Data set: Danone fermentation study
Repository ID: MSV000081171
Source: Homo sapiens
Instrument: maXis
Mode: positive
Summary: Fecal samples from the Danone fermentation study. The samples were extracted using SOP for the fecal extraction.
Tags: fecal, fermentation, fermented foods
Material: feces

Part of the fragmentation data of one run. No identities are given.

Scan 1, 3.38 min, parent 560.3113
strong (>30%): 560.3107
medium (5-30%): 557.8141 337.1015 557.3096 557.3315 177.1103 89.0603 549.8270 338.1165 558.3350 133.0853 232.1333
weak (<5%): 117.0884 141.0900

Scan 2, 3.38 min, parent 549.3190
strong (>30%): 337.1046
medium (5-30%): 338.1085 233.0781 133.0850 177.1128 89.0589
weak (<5%): 232.1282 365.1366 254.1496 221.1350 166.0882 549.3184 277.0974 188.0996

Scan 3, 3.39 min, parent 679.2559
strong (>30%): 365.1364 337.1010
medium (5-30%): 366.1397 338.1088
weak (<5%): 367.2116 367.1490 335.1831 365.1802 339.1094 348.2273 366.1888 422.0113 190.0809 677.3574

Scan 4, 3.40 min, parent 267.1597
strong (>30%): 249.1537 243.0939 130.0225 264.1538 190.9725 147.0757 236.0750 239.0947 159.0798 188.1384 245.0670 251.1326 84.0811 109.1013

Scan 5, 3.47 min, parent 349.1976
strong (>30%): 349.2009
medium (5-30%): 332.7102 282.0786 347.1715 341.1346 166.9524 305.1150 251.1787 263.0933 299.1071 249.1066 191.9041 257.1193 93.0694

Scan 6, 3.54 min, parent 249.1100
strong (>30%): 249.1074
medium (5-30%): 207.1346 207.0671 190.9059 186.0742 189.0876 127.0171 179.0005 210.0899 195.1019 212.0892 83.0877 239.0893
weak (<5%): 156.9915

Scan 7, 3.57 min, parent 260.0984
strong (>30%): 107.0474 183.1902 200.0736 221.7654 204.1590
medium (5-30%): 195.1839 229.0577 231.0878 204.1011 232.0818 227.1625 145.0662 199.9470 219.0492

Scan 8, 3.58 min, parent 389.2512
strong (>30%): 389.2520
weak (<5%): 387.2379 83.0870 387.1541 233.0811 156.0858 227.1314 335.2183 337.1067 319.0858 217.0937 289.9997 295.0632 159.1172

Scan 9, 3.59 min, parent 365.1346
strong (>30%): 365.1352
weak (<5%): 363.2083 195.0995 143.1074 317.1216 258.0540 345.2202 209.0906 286.0761 363.1782 326.1569 243.1014 308.0050 117.0878

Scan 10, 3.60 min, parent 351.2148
strong (>30%): 351.2131
medium (5-30%): 349.1612 349.1972
weak (<5%): 333.2023 314.1600 143.1070 105.0318 319.1414 349.0656 339.1176 344.9106 265.0949 248.1807 303.1335

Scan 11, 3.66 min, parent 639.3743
strong (>30%): 593.3334 639.3792 468.2513 469.2503
medium (5-30%): 594.3357 344.1701 301.1539 285.1599 343.1713 468.2076 325.2051 323.1875 637.2508 470.2490

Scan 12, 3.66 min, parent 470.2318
strong (>30%): 345.1445 346.1478 470.2314
medium (5-30%): 467.2594 371.1059 468.2618 271.0508 435.2333 180.1057 89.0615 317.1507 202.0578 283.0440 241.0481

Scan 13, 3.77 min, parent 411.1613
strong (>30%): 411.1646
medium (5-30%): 409.2227 81.0691 409.1856 409.2561 209.1177 351.1378 367.1859 95.0853 267.0665 387.2643 395.2001 267.1254 191.1474

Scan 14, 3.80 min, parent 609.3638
strong (>30%): 609.3646 484.2815 359.1964
medium (5-30%): 180.1015 485.2837 303.1732 607.3517 261.1047 360.1995 317.1556 319.1653 358.1940 607.3080 285.1622

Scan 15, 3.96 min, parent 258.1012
strong (>30%): 258.1010 197.0121 215.0221 105.0334
medium (5-30%): 197.0816 179.0023 206.0890 164.0777 163.0735 198.0143 191.0571 209.0681 216.0275 160.9896

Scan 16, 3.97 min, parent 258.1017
strong (>30%): 258.1012 215.0225 197.0114
medium (5-30%): 179.0028 197.0835 105.0330 163.0760 206.0885 164.0793 160.9917 209.0674 191.0587
weak (<5%): 117.0886 145.0692

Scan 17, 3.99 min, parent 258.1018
strong (>30%): 258.1022 215.0219
medium (5-30%): 197.0116 105.0339 163.0749 197.0818 206.0876 179.0018 164.0772 240.1305 160.9893
weak (<5%): 209.0618 117.0923 191.0592

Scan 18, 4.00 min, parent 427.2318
strong (>30%): 427.2306
medium (5-30%): 165.0891 197.0169 407.2262 425.1421 145.1013 285.0751 119.0850 269.0728 261.1133 385.1675 216.1703 193.1210 227.1246

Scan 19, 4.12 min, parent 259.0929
strong (>30%): 259.0943
weak (<5%): 215.0221 228.1242 151.0347 167.1485 137.1298 139.0712 163.0393 211.0757 184.0739 199.1146 105.0351 197.1241 147.0758

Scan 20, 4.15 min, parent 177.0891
strong (>30%): 177.0902
medium (5-30%): 95.0900 162.0873 172.9504 105.0350 129.0747 162.0401 135.0339 167.0205 132.0919

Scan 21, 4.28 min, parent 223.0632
strong (>30%): 105.0325 209.0078 145.0571 191.0016 190.9780 187.0926 149.0351 184.0920 150.0953 163.0284 207.0489 140.9234 184.9239 193.1127

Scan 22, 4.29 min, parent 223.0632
strong (>30%): 223.0611 191.0012
medium (5-30%): 207.0326 105.0325 213.1119 189.0232 212.0754 149.0244 163.0202 181.1257 214.9518 214.1063 97.9648 99.0772

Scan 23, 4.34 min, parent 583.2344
strong (>30%): 583.2393
medium (5-30%): 523.2152 201.1252 143.0902 343.1543 267.1581 403.1699 268.1640 524.2202 581.3573 332.1054 438.2531 463.1857 523.1752

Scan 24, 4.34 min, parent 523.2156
strong (>30%): 523.2207 521.3475
medium (5-30%): 521.2794 520.8638 82.9897 201.1303 315.1234 490.9715 347.1840 331.0633 183.1053 464.2006 505.3574 330.3647

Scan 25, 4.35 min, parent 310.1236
strong (>30%): 166.9561 100.0209 118.0317 310.1237
medium (5-30%): 116.0175 184.9669 223.0188 254.0606 279.0853 155.0904 198.0038 167.9563 167.1028 282.1556

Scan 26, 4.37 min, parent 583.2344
strong (>30%): 583.2405 463.1898 523.2214
medium (5-30%): 580.3501 581.3731 581.3433 143.0827 430.2430 404.1755 403.1666 338.1090 535.9928 580.3043 267.1162

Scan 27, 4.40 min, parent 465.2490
strong (>30%): 465.2426
medium (5-30%): 215.1805 365.1962 393.0120 349.1791 179.1052 119.0861 387.2240 356.1985 463.3661 195.1174 383.1924 279.1507 313.0978

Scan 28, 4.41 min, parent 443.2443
strong (>30%): 443.2451 233.0769
medium (5-30%): 407.2264 133.0618 175.1119 441.3012 423.2892 163.0625 408.2254 161.1015 441.2231 283.1527 123.0801 389.2027

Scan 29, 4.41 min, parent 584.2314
strong (>30%): 523.2163 143.0867 201.1246 463.1923 149.0596 365.1326 131.0880 581.3730 289.1298 376.0536 582.3263 155.0905 183.1201 337.0970

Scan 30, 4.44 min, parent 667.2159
strong (>30%): 353.0987 337.1044
medium (5-30%): 354.1003 338.1064
weak (<5%): 355.0971 81.0344 339.1059 385.1257 594.2454 363.1984 243.0730 337.0591 365.1381 307.6891

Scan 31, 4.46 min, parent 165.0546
strong (>30%): 165.0565 121.0269
medium (5-30%): 163.0265 163.0729
weak (<5%): 105.0307 118.9691

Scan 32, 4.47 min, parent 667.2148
strong (>30%): 353.0991 337.1049
medium (5-30%): 354.1013 338.1089
weak (<5%): 355.0956 351.2155 664.2866 610.2189 665.4094 216.1741 338.0542 255.1175 353.1918 186.1103

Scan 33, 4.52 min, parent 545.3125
strong (>30%): 337.1038
medium (5-30%): 420.2243 545.3170 233.0783 338.1080 253.1371 317.1517 421.2407
weak (<5%): 431.2695 254.1440 341.7962 508.3440 125.0935 301.1344

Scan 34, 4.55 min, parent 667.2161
strong (>30%): 353.0987 337.1044
medium (5-30%): 338.1067 354.1015 335.2150
weak (<5%): 355.1046 339.1016 335.1862 609.2469 665.3424 336.9997 336.2219 549.2344 550.8743

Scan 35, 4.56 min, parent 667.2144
strong (>30%): 337.1040 353.1005
medium (5-30%): 338.1036 354.1041 335.2195 609.2529 335.1775 610.2636
weak (<5%): 549.2388 131.0864 353.0225 665.4124 274.2750 336.7576

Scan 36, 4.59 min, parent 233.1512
strong (>30%): 233.1491 105.0307
medium (5-30%): 193.0343 149.1323 224.1087 209.0555 165.0734 209.0762 221.1135 168.9419 218.0775 231.0287 106.0341 137.0955

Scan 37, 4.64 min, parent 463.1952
strong (>30%): 463.1923
medium (5-30%): 347.1070 461.2914 461.2575
weak (<5%): 255.2197 305.6650 304.1337 285.1143 286.7198 294.1293 348.0941 367.0972 423.1201 233.0844

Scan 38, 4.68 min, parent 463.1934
strong (>30%): 463.1949
medium (5-30%): 461.2294
weak (<5%): 461.2878 443.2663 105.0415 123.0377 255.1517 97.1036 347.1112 334.0627 211.1398 319.1993 448.3733 303.1983

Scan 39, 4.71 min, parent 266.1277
strong (>30%): 219.0618 210.0672 238.0985 163.0077 182.0336 154.0038 140.0049 191.0424 237.0669 155.0463
medium (5-30%): 239.1069 225.0801 149.0481 203.1458

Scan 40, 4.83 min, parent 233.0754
strong (>30%): 233.0778
medium (5-30%): 105.0336
weak (<5%): 215.0301 209.0558 135.1153 91.0524 150.9703 166.0621 105.0891 121.0972 215.1406 175.1115 197.0168

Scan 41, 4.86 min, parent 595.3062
strong (>30%): 595.3088
medium (5-30%): 593.3301 407.2055 365.1319 279.1528 409.2226 180.1002 435.1951 592.4116 537.2991 288.1711 309.1574 407.2495 338.1292

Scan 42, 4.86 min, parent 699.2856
strong (>30%): 699.2831 503.2488 562.2530
medium (5-30%): 563.2586 504.2450 337.1169 307.0969 564.2667 445.2350 697.3398 163.0827 383.1643 355.3145 407.0509

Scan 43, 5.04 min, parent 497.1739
strong (>30%): 497.1770
medium (5-30%): 277.0674 375.1387 377.1494
weak (<5%): 129.0518 278.0709 381.0921 345.2740 193.1188 149.0600 481.3289 445.2783 423.2249 454.3306

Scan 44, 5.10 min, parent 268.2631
strong (>30%): 268.2627
medium (5-30%): 159.1298 258.1358
weak (<5%): 204.0276 228.1224 216.9887 133.1008 196.9190 152.1504 179.1777 228.0984 240.2272 251.1970 194.9669

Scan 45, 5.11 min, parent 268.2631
strong (>30%): 268.2622
medium (5-30%): 195.0559 256.1119 203.1829 243.0991
weak (<5%): 209.1599 197.0110 105.0533 163.1008 249.1479 251.2518 254.1012 215.0295 249.1889

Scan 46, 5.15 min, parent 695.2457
strong (>30%): 381.1307
medium (5-30%): 382.1343 337.1066 338.1060
weak (<5%): 337.2438 693.4362 693.3732 335.2130 231.9320 692.4283 273.0965 410.0942 370.1778 658.4106

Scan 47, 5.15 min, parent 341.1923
strong (>30%): 341.1947 163.0736
medium (5-30%): 105.0334 253.2197 339.1322 291.2223 236.9877 287.9267 330.0782
weak (<5%): 312.6761 91.0534 205.0389 322.1736 106.0373

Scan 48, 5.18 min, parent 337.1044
strong (>30%): 337.1042
medium (5-30%): 335.2209
weak (<5%): 314.2990 294.2451 319.2247 306.1995 145.0867 196.1300 318.2885 97.9545 242.1256 121.1012

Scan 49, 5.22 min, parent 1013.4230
strong (>30%): 1013.4258
medium (5-30%): 953.3842 893.3932 833.3387 713.3146 954.4041 81.0319 955.4161 337.1023
weak (<5%): 654.2847 714.3220 189.1228 391.2269 798.1951

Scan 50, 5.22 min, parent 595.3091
strong (>30%): 595.3066 593.3107
medium (5-30%): 351.1926 592.2951 593.3666 355.1765 334.2124 407.1966 592.3226 311.1312 591.3739 333.1722 349.1859 181.0738

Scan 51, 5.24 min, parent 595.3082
strong (>30%): 595.3100
medium (5-30%): 592.3232 593.3287 337.0955 311.1223 283.1883 407.2047 408.1943 421.2166 592.3808
weak (<5%): 211.0982 227.1307 127.0995 366.2280

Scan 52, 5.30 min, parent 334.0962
strong (>30%): 149.0594 334.0966
medium (5-30%): 150.0630 105.0336
weak (<5%): 215.0221 197.0117 179.0014 160.9912 285.0606 106.0368

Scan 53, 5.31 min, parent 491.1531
strong (>30%): 334.0966
medium (5-30%): 149.0596 335.0992 105.0336 475.1063
weak (<5%): 197.0123 215.0228 179.0025 371.0786 150.0625 389.0891 476.1101 285.0649 336.0959

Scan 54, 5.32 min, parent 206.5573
strong (>30%): 105.0342 197.0125
medium (5-30%): 195.0484 204.0507 148.0889 172.9882 179.0043 160.9882 204.9821 196.9827 83.0623 195.0282 106.0385
weak (<5%): 195.0091

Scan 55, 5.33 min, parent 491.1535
strong (>30%): 334.0962
medium (5-30%): 149.0593 335.0986 105.0333 475.1047 197.0118 215.0226
weak (<5%): 179.0022 371.0797 389.0904 160.9901 285.0639 476.1102 336.0964

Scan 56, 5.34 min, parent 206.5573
strong (>30%): 105.0338 195.0491
medium (5-30%): 179.0021 197.0137 148.0850 77.0380 160.9876 204.0410 165.1103 168.9928 195.0101 178.1108 187.0405 190.1738

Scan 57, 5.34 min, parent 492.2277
strong (>30%): 334.0969
medium (5-30%): 149.0593 475.1066 335.0988 105.0340 197.0118 215.0225 179.0013
weak (<5%): 160.9913 285.0636 336.0932 371.0822 389.0914 267.0540

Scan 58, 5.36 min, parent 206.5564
strong (>30%): 105.0341
medium (5-30%): 179.0038 197.0113 106.0318 195.0473 187.1164 124.0842 196.9529 160.9935 109.0682 95.0488 150.9834
weak (<5%): 165.1166 77.0370

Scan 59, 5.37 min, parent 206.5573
strong (>30%): 105.0326
medium (5-30%): 195.0495 204.0550 197.0160 179.0017 165.1134 106.0349
weak (<5%): 83.0585 186.0471 95.0545 160.9928 150.9845 104.9809 196.0511

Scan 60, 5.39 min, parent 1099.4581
strong (>30%): 1099.4592
medium (5-30%): 417.2429 1039.4330 859.3644 919.3852 478.2688 799.3414 1040.4313 979.4346 1041.4545 920.3964 337.0982 980.4153
weak (<5%): 619.2879

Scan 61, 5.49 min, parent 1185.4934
strong (>30%): 1185.4891
medium (5-30%): 1125.4757 885.3929 1126.4751 1065.4552 503.2737 945.4094 271.1449 1066.4810 337.0998 1005.4351 1006.4362
weak (<5%): 343.2015 661.3204

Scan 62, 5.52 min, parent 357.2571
strong (>30%): 357.2584
medium (5-30%): 163.0743 105.0345 321.2660 177.0105 299.0921
weak (<5%): 317.1311 185.1639 216.0653 315.0522 355.2809 259.0793 233.2267 335.1802

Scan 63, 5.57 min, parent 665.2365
strong (>30%): 351.1202 337.1047
medium (5-30%): 352.1211 338.1112 353.1300
weak (<5%): 339.0995 663.3432 519.4051 290.1518 384.2469

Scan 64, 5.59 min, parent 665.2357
strong (>30%): 351.1191 337.1047
medium (5-30%): 352.1212 338.1044
weak (<5%): 353.1327 338.0770 339.1075 335.1208 663.3295 87.0460 663.3857

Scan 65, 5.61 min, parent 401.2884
strong (>30%): 401.2867
weak (<5%): 399.3245 95.0831 345.1362 294.1211 149.0552 177.0541 184.0558 385.1189 399.2055 163.0760 111.0455 154.1108 319.1728

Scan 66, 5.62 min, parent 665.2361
strong (>30%): 351.1205 337.1048
medium (5-30%): 352.1220 338.1066
weak (<5%): 663.4251 353.1231 339.1095 336.9895 662.3906 133.0862 663.3444 125.0963 663.6471

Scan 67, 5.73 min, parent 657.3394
strong (>30%): 343.2253 337.1032 345.1811
medium (5-30%): 344.2301 338.1079 365.1348 346.1871 331.2832 347.1539 348.1618 229.0683 399.2495 343.1510 339.1048

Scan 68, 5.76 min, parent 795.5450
strong (>30%): 795.5434
medium (5-30%): 337.1023
weak (<5%): 358.8426 275.2039 336.9174 313.2730 442.0538 249.1097 184.0710 550.2253 143.0697 400.1446 343.1675 415.2128

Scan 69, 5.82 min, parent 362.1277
strong (>30%): 163.0753
medium (5-30%): 105.0332 362.1270 164.0788
weak (<5%): 215.0201 106.0367 197.0141 178.9997 165.0842

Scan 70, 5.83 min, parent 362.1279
strong (>30%): 163.0751
medium (5-30%): 105.0333 362.1283 164.0786
weak (<5%): 106.0371 215.0230 359.0816 178.9987 165.0795 77.0360

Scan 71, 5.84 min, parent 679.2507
strong (>30%): 337.1044 365.1347
medium (5-30%): 338.1076 366.1380
weak (<5%): 676.3964 339.1119 367.1426 677.4020 337.0179

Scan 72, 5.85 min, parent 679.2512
strong (>30%): 337.1037 365.1359
medium (5-30%): 338.1070 366.1403
weak (<5%): 339.1084 367.1410 676.8986 677.4110 365.0660

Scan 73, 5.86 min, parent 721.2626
strong (>30%): 365.1356 379.1145
medium (5-30%): 163.0753 366.1364 380.1177
weak (<5%): 381.1149 367.1436 377.2363 133.0868 719.4073 654.9019 719.4653 380.0725 379.2413

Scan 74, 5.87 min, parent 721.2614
strong (>30%): 365.1354 379.1169
medium (5-30%): 163.0760 366.1391 380.1212 337.1045
weak (<5%): 367.1425 381.1004 546.8080 227.1242 586.3558 263.1576 328.2893 377.2151

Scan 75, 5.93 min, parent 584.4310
strong (>30%): 242.2839
medium (5-30%): 243.2874 362.1282 163.0767
weak (<5%): 503.1361 581.3630 363.1311 105.0335 164.0786 582.3757 244.2944 160.9910 85.1022 581.4148

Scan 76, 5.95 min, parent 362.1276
strong (>30%): 163.0751
medium (5-30%): 105.0335 164.0786 362.1266
weak (<5%): 301.1100 106.0367 215.0234 197.0115 165.0794

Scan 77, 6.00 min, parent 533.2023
strong (>30%): 362.1278
medium (5-30%): 163.0750 503.1373 363.1305 105.0336 399.1124
weak (<5%): 197.0117 504.1411 301.1093 215.0225 521.1489 364.1254 179.0019 381.0993

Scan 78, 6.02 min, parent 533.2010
strong (>30%): 362.1279
medium (5-30%): 163.0748 503.1368 105.0331 363.1320 399.1132 521.1516 197.0125 301.1097
weak (<5%): 215.0246 504.1416 179.0008 400.1150 381.1026

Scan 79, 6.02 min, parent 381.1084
strong (>30%): 381.1080
medium (5-30%): 337.2018 379.2939 119.0854 319.2920 155.0793 105.0352 215.0670 347.2982 279.2128 149.1316 161.1255 197.0608 268.2046

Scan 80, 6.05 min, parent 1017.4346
strong (>30%): 675.2906 676.2915 365.1347
medium (5-30%): 1014.6178 1014.1088 1013.6165 679.3474 163.0747 553.2489 1015.1097 677.2881 375.0331 859.9938 678.2833

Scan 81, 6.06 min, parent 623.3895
strong (>30%): 365.1362
medium (5-30%): 133.0842 366.1414 623.3926 177.1131 89.0598 210.1168 291.2338 221.1381 85.0996 311.7005 247.2056 495.2563 175.0958

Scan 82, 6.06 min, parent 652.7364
strong (>30%): 652.7322 89.0600 133.0860 177.1114 651.0780 650.7516 407.2033 291.2350 365.1365 166.0906 85.1023
medium (5-30%): 221.1388 451.2349 337.1080

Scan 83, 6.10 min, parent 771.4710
strong (>30%): 771.4633 768.9840 769.4875
medium (5-30%): 133.0853 89.0601 177.1126
weak (<5%): 247.2041 291.2341 221.1392 760.9804 121.0642 728.4055 768.4535 760.4792

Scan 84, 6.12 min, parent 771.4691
strong (>30%): 771.4645 768.9849 769.4868
medium (5-30%): 133.0856 89.0590 177.1120 291.2317
weak (<5%): 760.4716 221.1373 247.2060 768.4533 760.9727 243.1509 767.5083

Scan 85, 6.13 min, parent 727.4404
strong (>30%): 727.4364 724.9583 725.4604
medium (5-30%): 133.0855 177.1125 89.0592 221.1371
weak (<5%): 716.4466 291.2317 716.9470 247.2040 243.1505 87.0446 724.4329

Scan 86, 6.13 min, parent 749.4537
strong (>30%): 749.4499 746.9720 747.4734
medium (5-30%): 133.0855 359.2939 89.0595
weak (<5%): 177.1119 221.1393 291.2314 121.0644 247.2056 738.4565 451.2297 746.4340

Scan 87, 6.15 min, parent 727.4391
strong (>30%): 727.4360 724.9616
medium (5-30%): 725.4600 133.0851 89.0590 177.1115
weak (<5%): 291.2310 144.0764 247.2055 451.2280 221.1378 716.9449 121.0644 716.4382

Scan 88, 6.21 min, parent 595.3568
strong (>30%): 595.3562
medium (5-30%): 592.8805 593.3801 89.0602 133.0856 584.3680 177.1113 584.8682
weak (<5%): 221.1382 517.3710 291.2321 247.2086 592.3467 199.1250

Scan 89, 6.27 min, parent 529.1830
strong (>30%): 529.1827
medium (5-30%): 341.3081 233.0813 526.9779 89.0583 133.0844 527.3369 221.1402
weak (<5%): 121.0664 188.1016 247.2054 175.0981 149.0950 526.8494

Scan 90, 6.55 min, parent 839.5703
strong (>30%): 839.5703
weak (<5%): 835.6179 836.6291 133.0872 837.6284 89.0598 837.5416

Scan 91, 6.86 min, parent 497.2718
strong (>30%): 497.2726
medium (5-30%): 494.5679 495.5684
weak (<5%): 395.2041 441.2257 133.0825 81.0716 385.1401 495.3652 247.8169 442.2040 166.0637 183.1423 479.3790
